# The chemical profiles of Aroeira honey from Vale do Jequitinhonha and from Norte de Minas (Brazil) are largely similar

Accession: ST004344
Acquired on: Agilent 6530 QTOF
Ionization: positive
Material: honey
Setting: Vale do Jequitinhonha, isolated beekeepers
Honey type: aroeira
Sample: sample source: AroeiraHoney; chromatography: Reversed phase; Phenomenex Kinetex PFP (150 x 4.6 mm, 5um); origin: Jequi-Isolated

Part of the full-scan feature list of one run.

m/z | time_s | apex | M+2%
344.149 | 664 | 2.7e3 | -
309.125 | 664 | 1.5e3 | -
453.166 | 664 | 1.1e3 | -
363.112 | 664 | 1.1e3 | -
141.958 | 664 | 1.1e3 | -
369.057 | 664 | 1.1e3 | -
397.141 | 665 | 3.8e3 | 19
348.122 | 665 | 1.7e3 | -
287.147 | 665 | 1.6e3 | -
179.070 | 665 | 9.6e2 | -
351.136 | 665 | 1.7e3 | -
307.109 | 665 | 1.5e3 | -
345.152 | 665 | 1.4e3 | -
149.114 | 665 | 1.1e3 | -
365.111 | 666 | 3.3e3 | -
387.095 | 666 | 3.2e3 | -
228.068 | 666 | 1.9e3 | -
203.080 | 666 | 1.3e3 | -
391.127 | 666 | 1.3e3 | -
121.064 | 666 | 3.2e3 | -
175.087 | 666 | 9.8e2 | -
261.043 | 666 | 9.4e2 | -
247.085 | 667 | 2.1e3 | -
221.091 | 667 | 1.7e3 | -
144.101 | 667 | 1.0e3 | -
420.204 | 668 | 2.1e3 | -
261.130 | 668 | 2.0e3 | -
274.171 | 668 | 1.5e3 | -
112.955 | 668 | 1.4e3 | -
271.152 | 668 | 1.4e3 | -
349.183 | 668 | 1.3e3 | -
229.138 | 668 | 1.1e3 | -
132.081 | 668 | 1.0e3 | -
285.132 | 668 | 1.8e3 | -
158.060 | 669 | 1.3e3 | -
157.054 | 669 | 1.3e3 | -
421.204 | 669 | 1.2e3 | -
340.177 | 669 | 3.1e3 | -
120.044 | 669 | 2.8e3 | -
148.039 | 669 | 2.8e3 | -
105.070 | 669 | 1.9e3 | -
201.079 | 669 | 1.9e3 | -
234.148 | 669 | 1.4e3 | -
221.080 | 669 | 1.4e3 | -
217.049 | 669 | 1.1e3 | -
162.056 | 669 | 1.0e3 | -
152.902 | 669 | 9.8e2 | -
657.367 | 670 | 3.3e3 | -
123.117 | 670 | 2.0e3 | -
444.244 | 670 | 1.9e3 | -
133.101 | 670 | 1.7e3 | -
348.163 | 670 | 1.6e3 | -
415.129 | 670 | 1.5e3 | -
201.123 | 670 | 1.5e3 | -
362.217 | 670 | 3.9e3 | -
271.116 | 670 | 1.4e3 | -
399.148 | 670 | 1.3e3 | -
317.157 | 670 | 1.2e3 | -
123.115 | 671 | 3.4e3 | -
151.112 | 671 | 3.4e3 | -
420.202 | 671 | 2.8e3 | -
110.976 | 671 | 2.1e3 | -
322.107 | 671 | 1.4e3 | -
402.191 | 671 | 1.3e3 | -
376.232 | 671 | 1.3e3 | -
329.162 | 671 | 1.2e3 | -
339.139 | 671 | 1.2e3 | -
331.106 | 671 | 1.0e3 | -
445.178 | 671 | 2.0e3 | -
182.189 | 671 | 1.9e3 | -
331.176 | 671 | 1.3e3 | -
459.164 | 672 | 3.5e3 | -
165.091 | 672 | 1.7e3 | -
270.073 | 672 | 1.6e3 | -
517.225 | 672 | 1.4e3 | -
305.062 | 672 | 1.3e3 | -
164.930 | 672 | 1.1e3 | -
335.139 | 672 | 1.1e3 | -
387.162 | 672 | 3.6e3 | -
251.089 | 672 | 2.4e3 | -
153.091 | 672 | 1.6e3 | -
349.185 | 672 | 1.4e3 | -
162.113 | 672 | 1.3e3 | -
165.055 | 672 | 1.2e3 | -
257.115 | 672 | 1.2e3 | -
347.168 | 672 | 1.1e3 | -
281.136 | 672 | 1.1e3 | -
105.035 | 673 | 1.7e3 | -
268.066 | 673 | 1.4e3 | -
202.086 | 673 | 1.1e3 | -
523.169 | 673 | 1.0e3 | -
350.103 | 673 | 1.7e3 | -
317.120 | 673 | 1.3e3 | -
371.167 | 674 | 2.1e3 | -
150.115 | 674 | 1.9e3 | -
321.128 | 674 | 1.4e3 | -
245.078 | 674 | 1.4e3 | -
365.108 | 674 | 1.2e3 | -
137.097 | 674 | 1.1e3 | -
110.071 | 674 | 9.7e2 | -
298.142 | 674 | 9.8e2 | -
309.128 | 675 | 1.3e3 | -
167.032 | 675 | 1.2e3 | -
135.045 | 675 | 2.5e3 | -
109.074 | 675 | 2.2e3 | -
207.032 | 675 | 1.6e3 | -
305.155 | 675 | 1.6e3 | -
186.148 | 675 | 1.4e3 | -
309.121 | 675 | 1.2e3 | -
405.177 | 675 | 1.2e3 | -
943.990 | 675 | 1.1e3 | -
352.099 | 675 | 1.1e3 | -
186.092 | 675 | 1.0e3 | -
144.044 | 676 | 2.6e3 | -
118.065 | 676 | 2.3e3 | -
391.284 | 676 | 1.8e3 | -
273.097 | 676 | 1.1e3 | -
170.996 | 676 | 1.1e3 | -
239.124 | 676 | 1.6e3 | -
132.102 | 676 | 1.3e3 | -
253.104 | 677 | 2.1e3 | -
163.120 | 677 | 1.2e3 | -
195.099 | 677 | 1.1e3 | -
200.001 | 677 | 9.7e2 | -
281.048 | 677 | 1.2e3 | -
234.148 | 678 | 1.4e3 | -
299.108 | 678 | 1.1e3 | -
446.170 | 678 | 1.0e3 | -
289.126 | 678 | 1.0e3 | -
133.062 | 678 | 9.8e2 | -
121.029 | 678 | 2.6e3 | -
301.190 | 678 | 2.0e3 | -
303.145 | 678 | 1.6e3 | -
153.133 | 678 | 1.3e3 | -
261.042 | 678 | 1.2e3 | -
443.804 | 678 | 1.1e3 | -
281.100 | 678 | 9.4e2 | -
333.154 | 679 | 3.3e3 | -
267.117 | 679 | 3.0e3 | -
134.097 | 679 | 1.3e3 | -
211.130 | 679 | 1.3e3 | -
128.951 | 679 | 1.3e3 | -
348.086 | 679 | 1.3e3 | -
449.790 | 679 | 1.1e3 | -
161.063 | 679 | 1.7e3 | -
198.127 | 679 | 1.7e3 | -
271.149 | 679 | 1.6e3 | -
223.065 | 679 | 9.8e2 | -
364.232 | 679 | 9.5e2 | -
150.111 | 680 | 1.7e3 | -
369.063 | 680 | 1.2e3 | -
331.111 | 680 | 1.2e3 | -
119.087 | 680 | 1.1e3 | -
701.396 | 680 | 1.4e3 | -
417.144 | 680 | 1.2e3 | -
141.090 | 680 | 1.1e3 | -
233.139 | 680 | 1.0e3 | -
336.104 | 680 | 1.0e3 | -
227.131 | 680 | 9.6e2 | -
388.164 | 681 | 1.6e3 | -
133.050 | 681 | 1.3e3 | -
421.208 | 681 | 1.3e3 | -
387.193 | 681 | 1.1e3 | -
362.191 | 681 | 3.0e3 | -
370.172 | 681 | 1.8e3 | -
271.153 | 681 | 1.4e3 | -
111.091 | 681 | 1.3e3 | -
105.035 | 681 | 1.1e3 | -
216.979 | 681 | 1.0e3 | -
389.162 | 681 | 9.8e2 | -
261.131 | 682 | 2.1e3 | -
233.134 | 682 | 1.0e3 | -
129.102 | 682 | 2.1e3 | -
329.167 | 682 | 2.0e3 | -
205.081 | 682 | 1.3e3 | -
231.068 | 683 | 2.8e3 | -
367.143 | 683 | 2.5e3 | -
364.121 | 683 | 1.1e3 | -
313.177 | 683 | 1.0e3 | -
137.061 | 683 | 9.5e2 | -
420.202 | 683 | 4.0e3 | -
108.057 | 683 | 3.0e3 | -
262.976 | 683 | 1.7e3 | -
223.063 | 683 | 1.5e3 | -
320.116 | 683 | 1.5e3 | -
287.150 | 683 | 1.4e3 | -
133.099 | 683 | 1.2e3 | -
252.060 | 683 | 1.2e3 | -
245.077 | 683 | 1.2e3 | -
189.042 | 683 | 1.2e3 | -
387.053 | 684 | 3.5e3 | -
193.120 | 684 | 3.2e3 | -
193.016 | 684 | 3.2e3 | -
597.309 | 684 | 3.1e3 | -
387.161 | 684 | 3.0e3 | -
220.025 | 684 | 2.3e3 | -
221.065 | 684 | 2.1e3 | -
163.006 | 684 | 2.1e3 | -
255.121 | 684 | 2.1e3 | -
377.088 | 684 | 2.1e3 | -
389.116 | 684 | 2.0e3 | -
160.991 | 684 | 1.8e3 | -
385.077 | 684 | 1.5e3 | -
240.994 | 684 | 1.5e3 | -
213.042 | 684 | 1.5e3 | -
521.168 | 684 | 1.5e3 | -
372.171 | 684 | 1.3e3 | -
575.091 | 684 | 1.3e3 | -
305.160 | 684 | 1.2e3 | -
439.053 | 684 | 1.2e3 | -
161.027 | 684 | 9.8e2 | -
264.055 | 684 | 3.1e3 | -
177.992 | 684 | 2.9e3 | -
255.118 | 684 | 2.5e3 | -
178.999 | 684 | 2.4e3 | -
237.039 | 684 | 2.0e3 | -
450.210 | 684 | 1.7e3 | -
287.016 | 684 | 1.7e3 | -
202.122 | 684 | 1.7e3 | -
191.001 | 684 | 1.6e3 | -
369.106 | 684 | 1.6e3 | -
375.074 | 684 | 1.5e3 | -
311.078 | 684 | 1.4e3 | -
559.118 | 684 | 1.4e3 | -
325.155 | 684 | 1.3e3 | -
425.170 | 684 | 1.3e3 | -
147.982 | 684 | 1.3e3 | -
273.005 | 684 | 1.2e3 | -
194.994 | 684 | 1.1e3 | -
368.069 | 684 | 1.0e3 | -
136.075 | 685 | 3.5e3 | -
225.015 | 685 | 3.3e3 | -
210.969 | 685 | 3.2e3 | -
265.035 | 685 | 2.0e3 | -
236.046 | 685 | 1.9e3 | -
483.171 | 685 | 1.9e3 | -
107.048 | 685 | 1.7e3 | -
369.061 | 685 | 1.6e3 | -
247.083 | 685 | 1.5e3 | -
202.010 | 685 | 1.3e3 | -
263.121 | 685 | 1.2e3 | -
243.056 | 685 | 1.2e3 | -
379.281 | 685 | 1.1e3 | -
310.124 | 685 | 9.6e2 | -
391.140 | 685 | 9.5e2 | -
363.118 | 685 | 1.9e3 | -
227.013 | 685 | 1.8e3 | -
332.106 | 685 | 1.8e3 | -
161.059 | 685 | 1.6e3 | -
249.076 | 685 | 1.5e3 | -
427.101 | 685 | 1.3e3 | -
134.892 | 685 | 1.1e3 | -
266.095 | 685 | 1.1e3 | -
201.068 | 685 | 1.0e3 | -
114.065 | 685 | 9.7e2 | -
488.267 | 686 | 1.8e3 | -
239.090 | 686 | 1.5e3 | -
295.115 | 686 | 1.2e3 | -
393.151 | 686 | 1.0e3 | -
383.196 | 686 | 4.0e3 | -
299.058 | 686 | 2.8e3 | -
136.112 | 686 | 1.8e3 | -
122.128 | 686 | 1.6e3 | -
254.112 | 686 | 1.3e3 | -
155.107 | 686 | 1.1e3 | -
207.032 | 687 | 1.3e3 | -
249.145 | 687 | 1.0e3 | -
305.096 | 687 | 1.0e3 | -
174.091 | 687 | 9.8e2 | -
263.092 | 687 | 1.2e3 | -
153.136 | 687 | 1.1e3 | -
449.788 | 687 | 9.6e2 | -
163.119 | 688 | 1.4e3 | -
401.159 | 688 | 1.3e3 | -
376.129 | 688 | 1.2e3 | -
172.039 | 688 | 2.6e3 | -
144.044 | 688 | 1.9e3 | -
348.122 | 689 | 1.9e3 | -
120.952 | 689 | 1.1e3 | -
374.152 | 689 | 9.9e2 | -
165.056 | 689 | 9.6e2 | -
204.887 | 689 | 1.1e3 | -
207.100 | 689 | 9.4e2 | -
305.155 | 690 | 1.3e3 | -
149.094 | 690 | 1.2e3 | -
241.943 | 690 | 2.4e3 | -
395.202 | 690 | 1.4e3 | -
155.104 | 690 | 1.3e3 | -
943.984 | 690 | 1.2e3 | -
152.902 | 690 | 9.7e2 | -
136.075 | 691 | 3.6e3 | -
265.022 | 691 | 1.3e3 | -
179.069 | 691 | 1.2e3 | -
397.141 | 691 | 1.2e3 | -
268.132 | 691 | 2.7e3 | -
163.074 | 691 | 2.3e3 | -
384.709 | 691 | 1.1e3 | -
383.149 | 691 | 1.0e3 | -
235.095 | 692 | 2.6e3 | -
281.134 | 692 | 1.2e3 | -
171.148 | 692 | 3.2e3 | -
282.112 | 692 | 3.0e3 | -
393.297 | 692 | 2.9e3 | -
280.134 | 692 | 2.7e3 | -
268.130 | 692 | 2.6e3 | -
153.090 | 692 | 2.2e3 | -
339.134 | 692 | 1.5e3 | -
137.963 | 692 | 1.3e3 | -
244.034 | 692 | 1.2e3 | -
745.416 | 692 | 1.1e3 | -
405.170 | 692 | 1.1e3 | -
367.130 | 692 | 1.0e3 | -
349.108 | 693 | 3.0e3 | -
280.131 | 693 | 2.2e3 | -
365.107 | 693 | 1.7e3 | -
477.161 | 693 | 1.6e3 | -
339.228 | 693 | 1.4e3 | -
441.297 | 693 | 1.3e3 | -
349.180 | 693 | 1.3e3 | -
351.136 | 693 | 1.2e3 | -
297.130 | 693 | 1.1e3 | -
253.105 | 693 | 1.1e3 | -
441.175 | 693 | 1.1e3 | -
195.099 | 693 | 1.0e3 | -
421.172 | 693 | 4.0e3 | -
333.152 | 693 | 3.5e3 | -
329.171 | 693 | 3.4e3 | -
325.035 | 693 | 3.1e3 | -
389.110 | 693 | 2.7e3 | -
135.079 | 693 | 2.1e3 | -
453.113 | 693 | 1.6e3 | -
419.156 | 693 | 1.6e3 | -
213.077 | 693 | 1.5e3 | -
194.072 | 693 | 1.2e3 | -
336.118 | 693 | 1.1e3 | -
353.089 | 693 | 1.0e3 | -
279.005 | 693 | 9.5e2 | -
625.249 | 694 | 3.9e3 | -
193.070 | 694 | 3.9e3 | -
603.268 | 694 | 3.7e3 | -
315.154 | 694 | 3.6e3 | -
505.208 | 694 | 2.3e3 | -
459.127 | 694 | 2.3e3 | -
149.082 | 694 | 2.0e3 | -
157.120 | 694 | 1.9e3 | -
513.141 | 694 | 1.8e3 | -
489.230 | 694 | 1.4e3 | -
443.158 | 694 | 1.4e3 | -
481.110 | 694 | 1.4e3 | -
207.135 | 694 | 1.3e3 | -
609.255 | 694 | 1.3e3 | -
311.141 | 694 | 1.2e3 | -
465.142 | 694 | 1.1e3 | -
253.138 | 694 | 1.0e3 | -
251.088 | 694 | 1.0e3 | -
442.176 | 694 | 9.7e2 | -
297.239 | 695 | 2.3e3 | -
387.188 | 695 | 1.8e3 | -
279.087 | 695 | 1.5e3 | -
277.097 | 695 | 1.5e3 | -
647.230 | 695 | 1.4e3 | -
475.096 | 695 | 1.4e3 | -
347.017 | 695 | 1.3e3 | -
393.101 | 695 | 1.2e3 | -
311.011 | 695 | 1.2e3 | -
110.071 | 695 | 1.0e3 | -
535.121 | 695 | 9.9e2 | -
186.125 | 695 | 9.5e2 | -
164.928 | 695 | 9.4e2 | -
249.041 | 695 | 3.9e3 | -
257.134 | 695 | 3.0e3 | -
407.123 | 695 | 1.9e3 | -
149.093 | 695 | 1.3e3 | -
270.117 | 695 | 1.2e3 | -
221.112 | 695 | 9.6e2 | -
241.121 | 696 | 3.5e3 | -
361.115 | 696 | 2.9e3 | -
245.079 | 696 | 2.1e3 | -
252.107 | 696 | 2.0e3 | -
321.126 | 696 | 1.8e3 | -
478.171 | 696 | 1.6e3 | -
641.335 | 696 | 2.1e3 | -
171.101 | 696 | 1.7e3 | -
122.128 | 696 | 1.7e3 | -
251.126 | 696 | 1.4e3 | -
123.118 | 696 | 1.3e3 | -
229.139 | 697 | 2.2e3 | -
271.113 | 697 | 1.5e3 | -
279.158 | 697 | 1.3e3 | -
337.154 | 697 | 1.0e3 | -
229.142 | 697 | 2.4e3 | -
349.098 | 697 | 2.2e3 | -
322.106 | 697 | 1.9e3 | -
382.147 | 697 | 1.6e3 | -
281.096 | 697 | 1.3e3 | -
201.125 | 697 | 1.2e3 | -
325.270 | 697 | 9.6e2 | -
149.058 | 698 | 3.2e3 | -
297.109 | 698 | 2.5e3 | -
198.126 | 698 | 1.4e3 | -
